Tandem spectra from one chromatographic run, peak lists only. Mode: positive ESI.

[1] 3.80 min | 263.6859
peak_mz = 102.0935 105.0676 116.1099 120.0615 123.1202 145.0527 146.0526 147.0334 149.0990 162.0822 173.0352 181.0797 181.9502 196.9599 198.0307 202.1080 203.1116 216.9693 227.1441 261.0623
rel_int = 11 6 10 6 14 19 10 7 7 5 7 6 5 8 6 100 9 7 15 6

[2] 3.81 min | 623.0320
peak_mz = 287.9475 289.9439 291.9384 329.9567 331.9537 351.9590 353.9550 373.9662 393.9705 395.9657 413.9773 415.9727 455.9873 457.9832 475.9935 477.9885 478.9872 540.0060 541.0082 558.0167 559.0208 623.0320
rel_int = 5 7 4 4 12 9 5 4 23 5 15 14 21 7 24 39 5 100 12 35 4 93

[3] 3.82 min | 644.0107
peak_mz = 194.0749 259.1092 333.9418 358.9560 415.9684 455.9856 459.9674 518.0161 520.0040 539.9993 542.0082 561.9969 582.0131 602.0225 603.0342 604.0255 617.9938 619.9612 622.0455 639.9330 640.9903 644.0126
rel_int = 4 5 5 4 5 10 4 9 6 8 9 4 14 100 20 11 7 4 7 5 7 55

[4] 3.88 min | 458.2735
peak_mz = 99.0475 101.0261 120.0599 123.1176 124.1196 145.0471 157.0867 178.0338 185.0881 191.9449 201.1115 202.1107 218.1204 219.0892 258.0280 258.1685 259.1015 259.1727 260.1758 284.1796 331.2094 385.0124
rel_int = 5 9 4 14 4 12 5 4 3 4 12 15 3 3 3 100 3 11 7 15 6 4

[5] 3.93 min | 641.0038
peak_mz = 129.1066 231.0659 261.0671 275.0865 443.2076 455.0681 455.9860 458.2306 475.9944 518.0161 519.0144 539.9951 542.0182 553.9559 559.1926 582.0219 601.9377 602.0203 603.0252 637.9768 639.4437 640.9974
rel_int = 3 4 3 4 3 3 7 3 3 3 4 9 4 3 3 17 7 100 22 5 3 18

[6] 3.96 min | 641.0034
peak_mz = 132.9858 184.0732 202.1033 359.2657 393.0642 407.0647 455.9690 493.1921 517.0645 518.0013 538.0091 539.9986 542.0078 562.0159 582.0173 602.0228 603.0282 604.0306 617.9918 622.0286 637.9731 641.0099
rel_int = 4 4 4 3 4 3 4 3 4 3 6 7 4 7 13 100 24 9 3 7 4 11

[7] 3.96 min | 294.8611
peak_mz = 95.0811 102.0932 121.1037 123.1177 145.0519 155.0158 159.0662 160.0634 162.0822 174.1045 202.1077 203.1122 216.1219 228.0957 228.1224 235.1311 240.9066 242.1425 245.1451 260.1435 276.0910 284.1807
rel_int = 5 34 5 8 11 5 10 5 6 5 100 12 39 6 14 5 5 5 5 6 7 12

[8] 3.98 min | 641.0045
peak_mz = 137.0467 202.1044 271.1375 315.0152 330.0049 343.1219 351.0045 357.0965 379.0893 400.0437 401.1774 486.9499 519.0084 539.9933 541.0059 582.0189 598.9626 602.0235 603.0325 604.0136 631.5065 641.0007
rel_int = 3 3 3 3 4 4 3 4 3 3 3 3 4 7 3 8 3 100 21 3 4 15

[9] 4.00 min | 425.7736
peak_mz = 102.0946 123.1175 145.0523 167.1653 184.0972 184.1317 189.0686 193.9805 202.1068 203.1032 228.1307 245.1444 284.1898 284.6841 285.1806 315.1861 324.2174 327.2342 331.2241 332.2155 341.2375 425.7710
rel_int = 10 12 21 11 9 7 7 7 100 8 13 8 8 17 16 6 17 14 8 7 10 22

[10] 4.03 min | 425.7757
peak_mz = 123.1185 146.0533 162.0774 202.1098 225.0823 239.0895 239.1570 241.1807 243.0939 245.1494 259.0696 261.1007 262.1074 283.0784 284.6846 285.1790 324.2105 327.2308 328.2426 331.2139 367.2501 425.7748
rel_int = 20 6 10 100 10 6 7 11 16 9 9 38 8 9 15 14 7 14 6 7 6 21

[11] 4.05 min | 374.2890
peak_mz = 95.0893 97.0653 102.0963 109.0905 111.1202 135.1191 137.1327 143.0972 144.1005 171.1451 177.1653 178.1700 195.1747 196.1832 202.1057 209.0854 241.1200 261.1037 279.1074 297.2080 298.2073 374.2909
rel_int = 6 7 4 4 8 6 5 4 22 3 27 6 21 3 3 4 3 9 4 64 15 100

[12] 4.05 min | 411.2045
peak_mz = 159.0321 179.0584 209.1110 225.0823 226.0773 243.0919 261.1011 262.1024 263.0962 279.1100 280.1205 411.2054
rel_int = 3 3 2 9 3 20 100 17 2 4 3 3

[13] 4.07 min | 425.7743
peak_mz = 123.1180 145.0462 162.0771 166.1637 169.0958 184.1334 202.1076 203.1098 228.1269 243.1570 245.1522 249.0849 261.1021 284.1851 285.1763 294.1876 297.6850 313.2106 324.1846 327.2320 331.2171 425.7723
rel_int = 33 7 9 8 7 10 100 14 8 8 7 6 15 7 15 9 6 6 6 6 11 7

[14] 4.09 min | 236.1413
peak_mz = 117.0350 123.1171 124.1207 132.9627 133.1009 136.0545 137.0568 138.0503 141.8574 142.1238 143.1255 173.0559 180.0773 194.1049 214.0447 221.8897 222.1377
rel_int = 2 5 2 2 2 67 10 9 2 100 21 2 3 2 2 2 2

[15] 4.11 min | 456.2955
peak_mz = 102.0920 115.0378 123.1169 124.1120 141.0932 161.0067 185.1190 202.1438 203.1423 242.1758 243.1791 268.1998 315.1844 384.8504 456.2972
rel_int = 4 4 9 2 24 2 32 4 2 100 20 4 2 2 9

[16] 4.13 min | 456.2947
peak_mz = 102.0912 115.0390 123.1188 141.0596 141.0945 163.1549 185.1169 202.1101 202.1417 203.0654 242.1367 242.1752 243.1794 252.9659 254.0703 284.1647 297.0093 328.8662 331.2128 353.0150 452.1460 456.2907
rel_int = 12 4 12 4 13 4 42 10 7 6 4 100 18 4 4 5 5 4 6 4 4 4

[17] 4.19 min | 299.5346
peak_mz = 95.0843 102.0890 115.0430 116.1081 123.1137 131.0879 141.1471 145.0536 149.1306 159.0658 168.8823 198.1499 199.0986 202.1069 203.1092 216.0935 216.1247 227.1353 245.1488 251.0828 265.1240 284.1828
rel_int = 6 7 12 10 17 8 8 17 6 22 6 9 14 100 11 6 24 9 14 6 6 7

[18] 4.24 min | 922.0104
peak_mz = 209.1175 228.0761 231.0951 232.0986 279.1190 373.0148 385.0318 433.1877 435.1761 473.1727 547.1278 548.1371 549.1620 565.1284 575.2861 635.2703 641.2792 656.0642 677.7906 696.5403 713.2073 922.0114
rel_int = 7 3 26 5 3 3 7 8 3 3 11 5 4 5 4 17 8 3 3 4 4 100

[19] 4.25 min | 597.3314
peak_mz = 225.0798 243.0901 244.0927 261.1003 262.1030 279.1106 411.2037 412.2074 413.2104 429.2138 430.2174
rel_int = 8 15 2 100 11 11 47 12 2 17 4

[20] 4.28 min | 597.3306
peak_mz = 157.1277 162.0787 202.1110 216.1214 231.0977 243.0935 244.0904 261.1017 262.1041 263.1163 268.9483 279.1103 334.1170 392.1113 411.1623 411.2055 412.2047 414.2111 429.2179 430.2169 433.2043 557.9991
rel_int = 3 3 3 6 4 10 4 100 18 4 3 13 4 5 4 35 17 3 26 6 5 3

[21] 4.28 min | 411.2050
peak_mz = 114.9627 145.0484 186.9205 187.0353 201.0839 202.1021 203.0573 207.0967 219.0912 219.1812 222.0499 225.0829 231.0993 243.0900 243.1731 245.1279 247.0816 261.1015 262.1032 279.1182 408.2408 411.2011
rel_int = 3 4 4 4 5 5 4 10 9 4 4 5 11 25 4 4 4 100 11 9 4 4

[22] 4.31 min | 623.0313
peak_mz = 289.9424 311.9464 329.9582 331.9526 333.9491 351.9591 353.9555 373.9637 393.9688 395.9667 413.9766 415.9702 455.9860 457.9812 475.9944 477.9878 478.9851 540.0051 541.0077 558.0154 559.0186 623.0314
rel_int = 8 4 4 11 5 10 5 5 24 4 13 14 18 6 21 37 5 100 13 34 4 93

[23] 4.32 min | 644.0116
peak_mz = 185.1507 185.9618 228.1288 245.9798 261.1008 263.9211 338.1195 455.9048 455.9853 497.8815 518.0095 521.9974 539.9944 562.0061 582.0328 602.0225 603.0206 604.0613 607.2392 617.9676 639.9600 644.0110
rel_int = 7 10 7 8 7 8 6 7 9 7 31 9 8 15 12 100 8 7 7 7 7 87

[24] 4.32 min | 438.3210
peak_mz = 99.0513 151.1492 152.0201 168.1453 195.1350 202.1103 231.0958 261.1065 281.1628 284.1935 298.2014 299.2007 305.1456 328.2226 331.9656 337.2019 338.2321 339.2374 348.9763 362.8527 380.0478 438.3197
rel_int = 3 3 2 3 14 5 4 4 3 3 70 10 3 3 4 4 100 19 2 3 3 44

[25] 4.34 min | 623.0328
peak_mz = 269.9363 287.9503 289.9432 291.9404 331.9531 351.9605 353.9547 373.9635 393.9699 395.9652 413.9766 415.9721 455.9863 457.9817 475.9932 477.9891 478.9883 540.0056 541.0095 558.0166 559.0178 623.0304
rel_int = 4 4 6 4 12 8 5 4 24 4 14 15 21 6 24 41 6 99 12 33 5 100

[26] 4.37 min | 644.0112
peak_mz = 216.1209 250.0048 262.1352 306.9868 331.0115 353.9525 406.2559 431.8894 454.1496 455.9956 456.9849 518.0110 522.9900 540.0026 582.0123 585.0560 597.9540 601.7778 602.0234 603.0306 639.9968 644.0099
rel_int = 10 8 8 6 6 10 6 6 6 11 8 17 7 12 13 6 7 6 81 25 8 100

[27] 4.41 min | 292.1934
peak_mz = 100.0482 102.0937 116.1123 123.1170 131.0491 140.1388 143.0914 145.0509 149.0611 159.0633 202.1078 203.1115 207.0095 216.1245 225.0199 227.1345 228.1292 229.1266 245.1489 284.1722 285.1793 290.2181
rel_int = 6 17 6 36 5 7 10 33 17 14 100 17 6 26 7 10 10 8 17 7 7 7

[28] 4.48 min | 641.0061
peak_mz = 231.1035 242.9628 248.9812 279.1166 320.1431 336.1815 352.9302 371.1804 385.0627 388.1857 410.8559 430.2182 453.1372 518.0156 541.9962 582.0118 602.0247 603.0259 630.9874 637.9869 639.4879 640.9997
rel_int = 7 3 4 4 3 4 4 3 3 3 5 4 5 6 4 7 100 11 4 5 4 15

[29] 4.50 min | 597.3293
peak_mz = 217.1121 225.0796 235.1223 243.0903 261.1017 262.1049 279.1124 280.1168 411.2066 412.2098 429.2161 430.2196
rel_int = 2 5 4 12 100 11 51 7 37 11 35 9

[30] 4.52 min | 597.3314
peak_mz = 183.0724 217.1171 225.0813 235.1236 243.0889 261.1014 262.1019 263.1016 279.1117 280.1154 411.2047 412.2094 429.2192 430.2195 431.2298
rel_int = 2 2 4 7 9 100 8 2 48 3 33 6 16 6 3

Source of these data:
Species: Trachymyrmex septentrionalis
Instrument: maXis
Study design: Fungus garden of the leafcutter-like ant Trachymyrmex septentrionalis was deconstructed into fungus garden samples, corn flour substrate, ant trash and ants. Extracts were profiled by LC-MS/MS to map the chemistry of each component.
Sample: material: ants; method: C18 reversed phase, ESI positive, maXis Q-TOF; extract: dichloromethane:methanol 2:1
Study: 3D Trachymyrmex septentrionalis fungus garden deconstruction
